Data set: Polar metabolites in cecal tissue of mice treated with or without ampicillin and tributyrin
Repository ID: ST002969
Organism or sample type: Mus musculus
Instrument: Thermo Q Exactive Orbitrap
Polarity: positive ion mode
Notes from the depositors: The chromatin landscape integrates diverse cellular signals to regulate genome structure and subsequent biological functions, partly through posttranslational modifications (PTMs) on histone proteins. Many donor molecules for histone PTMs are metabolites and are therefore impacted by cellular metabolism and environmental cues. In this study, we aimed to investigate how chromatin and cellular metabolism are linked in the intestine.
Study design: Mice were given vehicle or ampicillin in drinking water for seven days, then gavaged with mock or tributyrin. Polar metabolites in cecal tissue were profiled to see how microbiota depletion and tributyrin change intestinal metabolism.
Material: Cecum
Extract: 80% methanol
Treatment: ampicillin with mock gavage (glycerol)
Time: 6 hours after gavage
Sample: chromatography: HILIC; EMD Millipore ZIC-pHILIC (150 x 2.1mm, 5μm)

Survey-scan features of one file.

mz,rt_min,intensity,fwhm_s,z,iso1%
705.184,16.92,3.3e6,21,1,28
505.176,16.92,1.8e6,15,1,20
487.165,16.92,1.0e6,15,1,21
212.095,17.03,1.4e7,152,1,8
194.084,17.07,8.6e5,281,-,-
239.139,17.07,8.5e5,170,-,-
508.003,17.17,1.0e6,17,1,12
59.061,17.20,7.0e5,767,-,-
134.081,17.36,6.3e5,244,-,-
188.116,17.39,8.2e5,16,2,17
246.181,17.65,4.0e6,19,1,13
309.166,17.75,1.4e6,25,-,-
60.056,18.01,2.7e7,50,1,1
271.143,18.01,6.3e5,44,1,10
84.911,18.14,1.1e6,25,-,-
161.128,18.17,3.7e6,23,1,7
635.141,18.17,1.5e6,9,1,24
471.218,18.21,7.2e6,13,1,21
651.114,18.24,4.4e6,11,1,25
307.083,18.26,4.1e6,15,2,23
613.159,18.27,1.6e7,15,1,25
509.174,18.30,3.2e6,7,1,21
689.070,18.30,8.0e5,11,1,24
727.026,18.30,6.5e5,9,1,25
250.051,18.36,5.3e6,15,1,7
94.929,18.68,6.8e6,26,-,-
176.875,18.68,2.9e6,26,-,-
96.928,18.68,1.1e6,26,-,-
122.924,18.68,6.5e5,26,-,-
160.901,18.85,1.7e6,14,1,1
78.956,18.94,2.2e6,18,-,-
144.927,18.98,2.6e6,16,1,1
128.953,19.14,9.6e6,21,1,1
64.016,19.14,3.3e6,31,1,3
90.977,19.14,3.2e6,25,-,-
62.982,19.14,3.1e6,25,-,-
168.946,19.14,1.2e6,21,-,-
147.113,19.20,4.8e6,17,1,7
130.086,19.20,1.1e6,19,1,7
234.077,19.20,7.5e5,25,1,8
175.119,19.53,2.5e7,29,-,-
185.127,19.62,5.1e6,29,-,-
176.122,19.62,1.6e6,29,1,1
72.081,20.18,8.0e5,87,-,-
89.107,20.22,6.4e5,85,-,-
100.076,22.60,6.3e5,798,-,-
188.176,22.76,6.0e6,44,1,9
79.021,24.85,1.9e6,672,-,-
144.048,25.08,1.1e6,302,-,-
88.112,25.12,1.2e6,616,-,-
100.112,25.61,2.1e6,805,-,-
74.096,25.61,9.9e5,708,-,-
102.128,25.61,9.1e5,647,-,-
90.091,26.54,9.0e5,807,-,-
276.196,26.91,1.4e6,16,1,18
172.133,27.04,7.0e5,245,1,10
